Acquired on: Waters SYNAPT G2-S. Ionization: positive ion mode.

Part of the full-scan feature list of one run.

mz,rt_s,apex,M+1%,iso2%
451.178,662,1.9e3,32,-
105.025,662,1.7e3,9,-
364.076,662,1.0e3,-,-
341.196,662,7.4e2,22,-
298.345,662,8.1e2,-,-
118.057,662,8.0e2,-,-
597.245,662,9.3e2,33,-
581.269,662,7.7e2,-,-
576.313,662,6.5e2,-,-
357.239,663,1.3e3,27,11
325.211,663,7.6e2,-,-
253.137,663,8.9e2,-,-
307.186,665,7.4e2,-,-
186.179,667,1.7e3,-,-
332.331,667,1.6e3,-,-
229.081,669,1.2e3,-,-
839.317,669,1.3e4,-,-
824.345,669,3.6e3,34,5
842.323,669,8.8e2,15,-
818.387,670,4.1e3,52,14
283.185,670,6.9e2,-,-
325.212,670,6.9e2,-,-
823.342,670,8.8e3,-,-
397.165,670,9.5e2,-,-
783.348,670,6.7e2,-,-
689.205,670,6.5e2,-,-
840.321,671,5.4e3,47,-
354.285,671,3.5e3,19,-
103.067,671,9.3e2,-,-
359.241,671,8.9e2,-,-
392.109,671,3.5e3,21,-
175.126,671,1.5e3,-,-
320.918,673,2.8e3,-,-
428.895,673,2.4e3,-,-
430.893,674,5.1e3,7,69
318.921,674,1.6e3,-,-
434.887,674,1.3e3,-,-
322.915,674,1.1e3,-,-
208.947,674,1.0e3,-,-
210.945,674,7.6e2,-,-
314.340,675,2.0e3,20,-
322.178,675,1.1e3,31,-
368.052,676,1.4e3,-,-
332.330,676,8.1e3,24,4
402.360,677,7.4e3,29,-
283.260,677,2.3e3,16,-
378.092,678,6.9e2,-,-
413.139,678,6.5e2,-,-
251.160,678,1.1e3,-,-
149.016,679,2.4e3,-,-
249.179,679,8.8e2,-,-
273.107,680,2.6e3,23,-
239.086,681,7.8e2,-,-
227.196,683,7.8e2,-,-
284.328,683,3.9e3,24,-
270.098,683,7.3e2,-,-
823.343,684,9.0e2,-,-
241.173,684,7.4e2,-,-
372.349,684,2.5e3,29,-
315.193,685,7.5e2,-,-
378.093,686,1.5e3,-,-
200.195,688,2.3e3,16,-
299.217,688,9.7e2,-,-
199.164,688,6.9e2,-,-
327.077,689,1.7e4,18,3
326.377,689,8.3e3,23,-
465.252,689,6.2e2,-,-
283.261,689,6.2e2,-,-
349.060,690,1.8e3,25,-
479.280,690,7.3e2,-,-
103.948,692,6.8e2,-,-
416.377,693,7.3e2,28,-
435.205,693,6.7e2,-,-
322.178,693,7.7e2,-,-
337.106,693,6.2e2,-,-
307.093,694,1.3e3,23,-
118.057,694,6.5e2,-,-
358.368,695,8.8e2,-,-
124.956,695,8.3e2,-,-
413.139,695,6.2e2,-,-
406.125,695,2.7e3,-,-
275.107,695,1.2e3,21,-
327.078,696,1.4e3,-,-
421.345,697,7.9e2,-,-
437.319,697,1.6e3,-,-
296.293,697,1.4e3,26,-
285.092,697,1.0e3,-,-
239.087,697,7.2e2,-,-
289.151,699,3.8e3,19,-
98.976,699,3.5e3,-,-
267.169,699,1.9e3,-,-
155.040,699,1.7e3,-,-
211.104,699,1.6e3,-,-
653.422,700,6.4e2,73,-
235.165,700,5.1e3,24,-
631.409,700,6.8e2,73,-
365.137,703,4.5e3,-,-
161.089,703,3.2e3,12,-
133.057,703,1.2e3,-,-
492.107,703,1.1e3,-,-
381.111,703,9.7e2,-,-
105.026,703,8.1e2,-,-
249.181,704,2.0e3,-,-
609.395,704,1.1e3,108,-
177.121,704,7.9e2,-,-
275.107,704,2.0e3,23,8
587.379,704,1.7e3,83,-
209.148,704,1.1e3,-,-
360.363,705,1.5e3,27,-
284.292,705,9.5e2,-,-
241.212,705,8.2e2,-,-
372.348,705,6.8e2,-,-
565.365,706,2.5e3,74,-
534.836,706,6.6e2,75,-
543.350,707,3.0e3,57,-
283.076,707,1.6e3,23,-
521.336,708,3.4e3,62,-
457.297,708,2.1e3,-,-
512.822,708,7.6e2,62,-
495.253,708,6.9e2,-,-
430.394,708,4.5e3,29,-
311.292,708,1.2e3,-,-
1024.663,708,1.0e3,33,-
297.213,708,6.8e2,-,-
1025.663,708,6.7e2,52,-
446.780,709,9.3e2,58,-
920.591,709,7.3e2,68,-
499.322,709,3.9e3,53,-
980.632,709,2.0e3,63,14
876.562,709,1.5e3,28,-
468.793,709,1.2e3,58,-
490.809,709,1.1e3,76,-
357.171,709,1.1e3,-,-
105.062,710,2.2e3,9,-
365.137,711,1.8e4,20,-
381.112,711,4.2e3,21,-
936.605,711,3.9e3,55,22
355.225,711,3.3e3,12,-
477.307,711,2.7e3,55,-
577.217,711,2.4e3,36,-
561.242,711,2.2e3,24,-
832.534,711,2.0e3,43,-
377.208,711,1.7e3,-,-
788.506,711,1.4e3,34,17
455.294,711,1.1e3,59,-
257.187,711,7.9e2,-,-
556.288,711,6.5e2,-,-
892.575,712,7.7e3,50,14
393.183,712,6.9e2,-,-
848.545,714,1.6e4,46,11
163.068,714,2.1e3,12,-
105.025,714,1.4e3,-,-
400.381,714,1.3e3,-,-
479.280,714,1.1e3,-,-
118.057,714,9.9e2,-,-
312.362,714,9.8e2,-,-
708.509,714,9.8e2,-,-
870.475,714,7.2e2,-,-
962.449,714,6.2e2,48,-
804.516,715,9.1e3,46,14
325.211,715,2.9e3,22,-
664.481,715,1.9e3,42,-
787.490,716,7.8e2,-,-
962.456,716,7.7e2,39,-
760.487,717,3.9e3,47,14
620.452,717,2.6e3,51,10
203.101,718,9.4e2,-,-
395.209,719,9.9e3,19,-
489.217,719,9.4e3,25,-
505.192,719,8.8e3,24,9
299.160,719,6.7e3,-,-
576.423,719,6.0e3,29,-
484.261,719,3.6e3,22,-
533.396,719,2.7e3,30,-
716.458,719,1.5e3,36,-
467.233,719,1.4e3,-,-
225.106,719,1.2e3,-,-
559.395,719,8.4e2,-,-
161.089,719,7.3e2,-,-
597.354,719,6.3e2,-,-
399.254,720,3.2e4,17,2
421.237,720,1.5e4,16,4
532.395,720,1.4e4,29,6
437.211,720,6.8e3,16,-
515.366,720,2.1e3,-,-
199.067,720,1.6e3,-,-
177.084,720,1.5e3,-,-
553.325,720,1.5e3,-,-
672.427,720,1.2e3,49,-
537.350,720,8.2e2,-,-
335.125,721,4.8e4,17,2
488.366,721,2.1e4,25,5
351.100,721,1.6e4,18,6
149.016,721,1.0e4,7,-
471.338,721,5.2e3,22,5
509.296,721,3.6e3,28,-
493.321,721,3.4e3,-,-
269.205,721,1.5e3,-,-
121.021,721,1.5e3,-,-
163.032,721,1.1e3,-,-
91.046,721,8.2e2,-,-
415.072,721,7.8e2,-,-
628.399,721,7.7e2,48,-
444.337,722,1.8e4,24,-
427.309,722,1.4e4,22,5
405.264,722,1.3e4,18,-
383.281,722,8.1e3,21,-
449.293,722,6.8e3,25,-
271.150,722,6.2e3,12,-
465.267,722,5.7e3,24,-
315.179,722,3.7e3,-,-
313.234,722,2.5e3,20,-
400.309,722,2.3e3,25,-
329.208,722,1.4e3,-,-
121.057,722,1.2e3,-,-
165.084,722,1.1e3,-,-
277.212,722,9.7e2,-,-
133.078,722,9.3e2,-,-
233.185,722,6.9e2,-,-
584.371,722,6.8e2,-,-
251.160,722,6.7e2,-,-
361.236,723,5.5e3,20,-
377.210,723,3.2e3,22,10
227.123,723,1.3e3,21,-
277.215,723,7.2e2,-,-
356.280,723,6.9e2,-,-
219.169,726,6.7e2,-,-
506.128,726,7.5e2,-,-
388.396,730,2.2e3,28,-
317.114,730,1.9e3,-,-
431.343,731,6.1e2,33,-
277.211,731,7.3e2,-,-
150.019,732,8.2e2,-,-
301.139,732,1.6e4,17,2
255.170,732,8.7e2,19,-
403.307,732,6.8e2,-,-
149.016,732,8.1e3,-,-
273.182,732,4.6e3,24,-
163.032,732,1.1e3,-,-
121.020,732,1.1e3,-,-
191.137,735,1.2e3,-,-
181.116,735,6.5e2,-,-
554.490,735,6.6e2,-,-
252.156,736,8.5e2,-,-
746.549,738,2.6e3,28,12
790.580,738,1.2e3,-,-
593.957,738,6.8e2,-,-
702.520,741,5.2e3,39,11
723.451,741,6.7e2,-,-
658.491,742,7.1e3,36,10
679.421,742,6.9e2,-,-
854.621,742,6.9e2,-,-
592.142,743,5.5e3,31,7
597.098,743,4.3e3,39,8
613.073,743,2.8e3,30,7
620.175,743,1.2e3,29,-
593.342,743,6.6e2,-,-
378.263,743,6.4e2,-,-
575.115,744,1.2e4,32,7
659.187,744,7.7e2,-,-
614.073,744,6.4e2,31,-
614.463,744,8.5e3,31,-
810.584,744,2.0e3,64,19
854.613,744,1.1e3,-,-
635.393,744,1.1e3,-,-
593.458,744,1.0e3,-,-
597.435,744,6.3e2,-,-
553.406,745,6.5e2,37,-
570.434,745,8.5e3,32,7
591.365,746,8.0e2,50,-
526.405,747,5.1e3,26,8
509.377,747,9.2e2,-,-
531.365,747,6.3e2,-,-
766.556,748,3.1e3,45,-
547.336,748,7.0e2,42,-
531.358,748,6.6e2,-,-
722.526,748,3.4e3,39,11
487.332,748,1.1e3,-,-
527.315,748,9.8e2,30,-
579.438,748,6.3e2,-,-
503.305,748,6.3e2,-,-
482.377,749,2.7e3,28,-
507.377,749,1.2e3,-,-
679.502,749,8.6e2,-,-
443.303,750,8.6e2,-,-
227.196,750,5.9e3,14,-
465.347,750,7.4e2,27,-
355.245,750,6.6e2,-,-
678.497,750,2.0e3,-,-
634.469,751,1.9e3,60,-
493.361,751,9.0e2,48,-
590.439,754,1.8e3,33,-
228.227,754,1.4e3,-,-
546.411,754,2.6e3,31,-
283.222,755,2.0e3,22,-
327.250,755,1.9e3,14,-
343.224,755,1.0e3,-,-
428.341,755,8.5e2,-,-
270.276,755,1.4e3,-,-
117.062,755,1.2e3,-,-
551.355,755,1.1e3,-,-
549.426,755,7.1e2,-,-
349.295,755,6.3e2,-,-
375.251,756,8.3e2,-,-
502.382,757,2.6e3,25,-
441.326,757,1.1e3,-,-
485.355,757,7.5e2,-,-
458.354,757,1.2e3,33,-
397.297,757,7.8e2,-,-
313.212,759,1.2e3,23,-
664.527,759,6.2e2,-,-
331.223,759,1.6e3,-,-
952.615,759,7.5e2,-,-
255.207,759,6.2e2,-,-
369.429,760,1.1e3,-,-
428.343,760,6.5e2,-,-
425.219,761,1.7e3,24,-
441.194,761,9.5e2,18,-
952.606,761,6.9e2,-,-
368.426,761,4.3e3,-,-
908.586,762,7.3e2,72,-
614.499,762,1.3e3,21,-
595.482,762,6.9e2,-,-
820.526,764,9.6e2,57,-
864.554,764,8.3e2,57,-
823.343,764,6.2e2,-,-
527.412,764,7.9e2,-,-
614.464,764,6.4e2,-,-
155.122,766,1.5e3,-,-
776.498,766,9.9e2,-,-
194.133,766,8.5e2,-,-
309.202,767,4.1e3,14,-
688.440,767,1.2e3,50,-
732.468,769,9.3e2,54,-
570.435,769,8.3e2,-,-
644.410,770,1.0e3,41,-
642.459,770,6.6e2,-,-
277.261,771,7.8e2,-,-
863.413,771,6.5e2,-,-
928.727,773,2.0e3,48,-
554.399,773,7.5e2,-,-
571.437,773,6.2e2,-,-
98.953,774,3.6e3,-,-
716.572,774,6.8e2,-,-
708.582,774,1.1e3,-,-
124.957,774,1.0e3,-,-
139.980,774,2.6e3,-,-
533.355,774,9.1e2,45,-
732.567,774,7.8e2,64,-
100.949,775,1.5e3,-,-
170.089,775,6.4e2,-,-
355.070,775,1.1e3,-,-
929.738,775,7.5e2,-,-
919.730,775,7.2e2,-,-
549.329,775,7.1e2,-,-
126.952,775,6.5e2,-,-
188.086,776,6.2e2,-,-
688.539,776,8.7e2,48,-
341.266,777,1.7e3,-,-
251.043,777,4.9e3,9,-
297.238,777,2.7e3,-,-
141.976,777,9.1e2,-,-
228.227,778,1.9e3,-,-
644.510,778,1.4e3,-,-
357.241,778,1.1e3,-,-
600.482,780,1.3e3,45,-
311.254,780,6.9e2,-,-
419.286,781,6.6e2,-,-
556.453,782,1.7e3,27,-
664.527,783,1.5e3,33,-
672.545,783,1.4e3,33,-
621.398,783,7.1e2,-,-
512.425,784,3.2e3,31,-
495.396,784,6.5e2,-,-
468.395,785,4.2e3,18,-
451.368,785,2.0e3,-,-
469.396,785,1.1e3,-,-
606.481,785,7.6e2,-,-
429.322,786,1.7e3,-,-
445.297,786,1.4e3,-,-
363.311,787,1.5e4,20,-
407.340,787,7.1e3,21,-
385.294,787,4.5e3,29,-
151.090,787,3.2e3,8,-
424.367,787,2.5e3,31,-
401.269,787,2.3e3,-,-
195.116,787,1.5e3,-,-
133.078,787,1.3e3,-,-
177.107,787,1.1e3,-,-
340.356,787,8.7e2,-,-
89.052,787,7.8e2,-,-
341.266,788,7.5e3,21,-
357.240,788,3.5e3,10,15
297.237,788,3.2e3,-,-
319.283,788,2.1e3,-,-
551.642,788,1.7e3,-,-
665.533,791,6.5e2,-,-
109.068,792,9.4e2,-,-
522.607,795,1.9e3,40,-
601.494,795,7.0e2,-,-
